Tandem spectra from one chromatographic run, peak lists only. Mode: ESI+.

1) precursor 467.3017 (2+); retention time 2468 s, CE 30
<peaks>
* 89.0605: 1000
* 133.0863: 848
* 177.1125: 335
* 91.5920: 153
* 87.0447: 147
* 80.0554: 115
* 102.0683: 115
* 221.1378: 96
* 366.9993: 81
* 73.0292: 76
* 155.0998: 69
* 199.1265: 66
* 131.0711: 65
* 124.0816: 63
* 175.0969: 62
* 673.3630: 62
* 146.0940: 58
* 245.1398: 54
* 107.0705: 54
* 164.1056: 53
* 118.1015: 53
* 97.0657: 50
* 184.8383: 45
* 241.8889: 41
* 173.8784: 40
</peaks>

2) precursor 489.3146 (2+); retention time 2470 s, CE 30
<peaks>
* 89.0605: 1000
* 133.0862: 804
* 177.1128: 285
* 87.0448: 152
* 91.5951: 133
* 91.5906: 115
* 124.0818: 107
* 978.7568: 106
* 73.0289: 103
* 177.9683: 99
* 338.9767: 93
* 456.1073: 92
* 80.0549: 89
* 171.1312: 88
* 164.1054: 86
* 140.9788: 85
* 87.7049: 84
* 153.0815: 84
* 82.4593: 76
* 103.6784: 76
* 80.0299: 76
</peaks>

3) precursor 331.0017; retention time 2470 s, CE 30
<peaks>
* 98.9848: 1000
* 223.0639: 109
* 176.9897: 83
* 169.0865: 57
</peaks>

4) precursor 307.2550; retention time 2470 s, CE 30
<peaks>
* 111.1175: 1000
* 112.1207: 831
* 69.0708: 406
* 113.1240: 344
* 70.0742: 177
* 201.1760: 53
* 71.0774: 42
</peaks>

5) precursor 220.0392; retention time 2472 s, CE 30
<peaks>
* 205.1595: 1000
* 87.0448: 788
* 135.9455: 756
* 153.9562: 751
* 155.0325: 711
* 59.0501: 694
* 177.9563: 680
* 136.9534: 641
* 89.0602: 629
* 155.9339: 574
* 101.0601: 477
* 161.1328: 468
* 97.0651: 463
* 103.0389: 395
* 113.0599: 391
* 179.0015: 389
* 161.0971: 374
* 95.0861: 364
* 159.0665: 349
* 162.0488: 333
* 125.0599: 330
* 57.0704: 324
* 67.0878: 292
</peaks>

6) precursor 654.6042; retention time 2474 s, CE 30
<peaks>
* 339.2918: 1000
* 71.0861: 646
* 498.6860: 604
* 142.1879: 585
* 355.3188: 565
* 81.0710: 468
</peaks>

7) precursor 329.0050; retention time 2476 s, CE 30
<peaks>
* 98.9848: 1000
* 174.9927: 104
* 184.9697: 74
* 159.0422: 61
* 176.9894: 42
</peaks>

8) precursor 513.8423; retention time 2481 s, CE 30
<peaks>
* 91.5946: 1000
* 89.0602: 311
* 299.1568: 246
* 52.9478: 186
</peaks>

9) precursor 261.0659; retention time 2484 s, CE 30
<peaks>
* 177.9567: 1000
* 159.9695: 568
* 141.9588: 514
* 153.9563: 344
* 135.9458: 325
* 179.0006: 206
* 217.9881: 182
* 158.9740: 176
* 220.0035: 162
* 202.0168: 135
* 185.9851: 130
* 118.9429: 122
* 136.9538: 120
* 160.9898: 111
* 159.9480: 103
* 113.9641: 99
* 90.9485: 73
* 196.0034: 69
* 189.9930: 62
* 162.9696: 60
* 131.9746: 59
* 205.0163: 56
* 163.9770: 56
* 177.9920: 49
* 157.1226: 49
* 72.9376: 45
* 140.9620: 44
</peaks>

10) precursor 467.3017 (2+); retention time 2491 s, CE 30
<peaks>
* 89.0606: 1000
* 133.0862: 683
* 385.7958: 339
* 177.1126: 275
* 91.5924: 194
* 422.8038: 158
* 80.0553: 157
* 336.8070: 130
* 367.7852: 128
* 335.8057: 118
* 102.0684: 103
* 426.8009: 100
* 340.7990: 90
* 427.8437: 87
* 87.0449: 86
* 384.8066: 82
* 506.3704: 82
* 403.8078: 79
* 73.0291: 76
* 336.8937: 72
* 383.8053: 67
* 124.0812: 67
* 307.8143: 66
* 107.0708: 66
* 846.7233: 63
* 487.9179: 62
* 149.1191: 60
* 320.4688: 59
</peaks>

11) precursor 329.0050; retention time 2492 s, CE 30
<peaks>
* 98.9848: 1000
* 174.9928: 103
* 184.9696: 52
* 159.0421: 48
</peaks>

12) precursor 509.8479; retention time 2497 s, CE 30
<peaks>
* 278.0877: 1000
* 97.0650: 922
* 81.8836: 917
* 51.0449: 683
</peaks>

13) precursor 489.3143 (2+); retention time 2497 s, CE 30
<peaks>
* 89.0607: 1000
* 133.0862: 948
* 91.5940: 345
* 177.1127: 317
* 80.0552: 254
* 199.1252: 154
* 73.0293: 112
* 160.8722: 112
* 154.4301: 103
* 97.0654: 98
* 125.4510: 95
* 122.1297: 81
</peaks>

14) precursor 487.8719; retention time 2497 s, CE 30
<peaks>
* 338.8051: 1000
* 340.7680: 725
* 81.0875: 718
* 211.1349: 707
* 290.1832: 674
* 354.7853: 630
* 290.1428: 627
* 328.2846: 626
* 350.4207: 604
* 105.0710: 575
</peaks>

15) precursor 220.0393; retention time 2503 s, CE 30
<peaks>
* 136.9532: 1000
* 87.0447: 939
* 135.9456: 891
* 153.9565: 807
* 205.1590: 747
* 177.9574: 731
* 89.0605: 534
* 118.9431: 534
* 178.9994: 480
* 113.0600: 448
* 155.0322: 447
* 115.0765: 443
* 59.0500: 438
* 161.0961: 434
* 133.1018: 433
* 135.9557: 430
* 71.0498: 395
* 75.0448: 391
* 101.0238: 389
* 159.9697: 377
* 159.1167: 377
* 95.0861: 365
* 177.1275: 359
* 101.0604: 357
* 105.0341: 344
* 105.0778: 336
* 161.1333: 335
* 160.9895: 335
</peaks>

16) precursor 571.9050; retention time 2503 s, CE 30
<peaks>
* 361.7930: 1000
* 406.7962: 952
* 546.1548: 852
* 424.8012: 850
* 374.2469: 731
* 527.1642: 725
* 284.0453: 683
* 534.5268: 669
* 58.9557: 641
* 86.0792: 638
* 93.0176: 565
</peaks>

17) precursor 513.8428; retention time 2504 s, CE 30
<peaks>
* 336.8056: 1000
* 340.7989: 894
* 267.0891: 585
* 491.7961: 569
* 75.0056: 530
* 161.0909: 526
* 151.1012: 505
* 80.0089: 482
* 52.9479: 419
</peaks>

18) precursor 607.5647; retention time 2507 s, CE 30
<peaks>
* 95.0861: 1000
* 71.0864: 843
* 89.0604: 728
* 57.0707: 688
* 109.1018: 658
* 85.1020: 605
* 602.5601: 600
* 480.4516: 528
* 398.9080: 480
* 133.0863: 436
* 232.1329: 432
</peaks>

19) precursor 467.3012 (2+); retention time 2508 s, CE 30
<peaks>
* 89.0605: 1000
* 133.0862: 684
* 177.1129: 282
* 91.5920: 226
* 102.0680: 182
* 87.0446: 156
* 80.0553: 152
* 73.0291: 116
* 221.1388: 113
* 124.0812: 86
* 134.0891: 75
* 146.7431: 57
* 164.1051: 57
* 107.0709: 56
</peaks>

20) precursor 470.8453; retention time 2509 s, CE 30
<peaks>
* 338.8049: 1000
* 91.5945: 814
* 454.9195: 358
* 91.5895: 324
* 100.7897: 320
* 109.2403: 292
* 66.6694: 285
* 58.8702: 257
* 51.0387: 250
</peaks>

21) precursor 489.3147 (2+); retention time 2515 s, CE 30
<peaks>
* 89.0606: 1000
* 133.0865: 811
* 91.5914: 347
* 177.1125: 308
* 87.0448: 170
* 517.7379: 123
* 102.0683: 123
* 73.0291: 112
* 115.0754: 105
* 155.0988: 101
* 221.1384: 98
* 420.1240: 91
* 131.0699: 88
* 104.7063: 87
* 95.3037: 86
* 162.7550: 80
* 69.7936: 79
* 110.3664: 79
* 137.6776: 79
</peaks>

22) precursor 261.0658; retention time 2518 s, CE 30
<peaks>
* 177.9567: 1000
* 159.9695: 684
* 141.9590: 509
* 135.9456: 356
* 153.9563: 311
* 179.0005: 244
* 217.9878: 206
* 202.0160: 166
* 220.0034: 160
* 185.9852: 134
* 158.9740: 132
* 136.9536: 127
* 113.9643: 117
* 118.9432: 110
* 159.9487: 95
* 160.9897: 95
* 157.1223: 92
* 90.9484: 89
* 131.9747: 74
* 162.9691: 64
* 205.0164: 60
* 196.0033: 60
* 221.0473: 59
* 189.9931: 58
* 163.9771: 52
* 113.0603: 49
* 72.9378: 45
* 177.9922: 42
</peaks>

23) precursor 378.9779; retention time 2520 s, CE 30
<peaks>
* 296.9362: 1000
* 133.0863: 889
* 89.0602: 876
* 236.8788: 813
* 251.0474: 743
* 99.0445: 623
* 294.8838: 577
* 276.8747: 574
* 337.9771: 493
* 295.9300: 462
* 276.9973: 452
* 97.0655: 419
* 353.9882: 408
* 295.8910: 406
* 278.9252: 401
* 115.0751: 393
</peaks>

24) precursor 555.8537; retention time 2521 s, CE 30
<peaks>
* 91.5940: 1000
* 96.8072: 219
* 199.5542: 216
* 71.9750: 215
* 126.2891: 207
* 74.5644: 201
* 99.7739: 200
* 77.0971: 198
* 125.8966: 187
* 59.7412: 163
* 57.3943: 158
</peaks>

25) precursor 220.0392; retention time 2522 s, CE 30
<peaks>
* 205.1594: 1000
* 153.9564: 841
* 87.0448: 733
* 135.9464: 697
* 136.9535: 636
* 177.9572: 582
* 101.0599: 467
* 161.1323: 465
* 118.9430: 456
* 59.0500: 433
* 161.0962: 406
* 97.0656: 390
* 89.0606: 366
* 179.0008: 362
* 139.1117: 358
* 143.0699: 354
* 176.9724: 343
* 141.1407: 334
* 103.0396: 330
* 155.0323: 321
* 120.1574: 294
* 201.1647: 291
* 163.1123: 268
* 129.9602: 258
</peaks>

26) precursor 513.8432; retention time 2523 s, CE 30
<peaks>
* 91.5935: 1000
* 252.4285: 566
* 163.3663: 508
* 173.5048: 496
* 68.0122: 470
* 161.5458: 467
* 68.8149: 463
* 112.7358: 460
* 60.7356: 444
* 59.4589: 423
</peaks>

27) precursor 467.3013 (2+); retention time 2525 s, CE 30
<peaks>
* 89.0605: 1000
* 133.0864: 831
* 91.5916: 228
* 177.1126: 183
* 102.0683: 114
* 124.0810: 94
* 595.8885: 82
* 850.9728: 78
* 73.0291: 78
* 295.7149: 76
* 70.1762: 76
* 248.7279: 76
* 87.0444: 74
* 401.3314: 71
* 80.0554: 70
* 534.4280: 70
* 157.7164: 68
* 335.2544: 66
* 225.7037: 66
* 282.8189: 66
* 131.5984: 65
* 266.3791: 65
* 87.7312: 63
* 120.7122: 62
* 103.5115: 59
* 76.8780: 58
</peaks>

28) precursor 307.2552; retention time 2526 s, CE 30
<peaks>
* 111.1175: 1000
* 112.1208: 757
* 69.0707: 338
* 113.1241: 280
* 70.0740: 170
* 201.1758: 45
* 200.1734: 45
</peaks>

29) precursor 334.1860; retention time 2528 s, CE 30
<peaks>
* 149.0240: 1000
* 97.0655: 950
* 109.0656: 625
* 101.0603: 623
* 299.0605: 503
* 256.7945: 439
* 115.0760: 426
* 93.0702: 375
* 86.9183: 350
* 74.9123: 325
</peaks>

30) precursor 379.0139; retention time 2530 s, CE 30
<peaks>
* 296.9359: 1000
* 236.8788: 882
* 251.0470: 758
* 133.0861: 736
* 337.9757: 730
* 97.0655: 639
* 89.0604: 637
* 276.8735: 604
* 234.9514: 601
* 254.8890: 514
* 278.9254: 452
* 191.0160: 443
* 294.8846: 336
* 229.9540: 332
* 277.0020: 324
* 179.1773: 250
</peaks>

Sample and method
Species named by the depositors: Reticulitermes speratus
Instrument: Q Exactive
Sample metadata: isolate: QF_MT552; organism: Reticulitermes speratus; tissue: Queen food
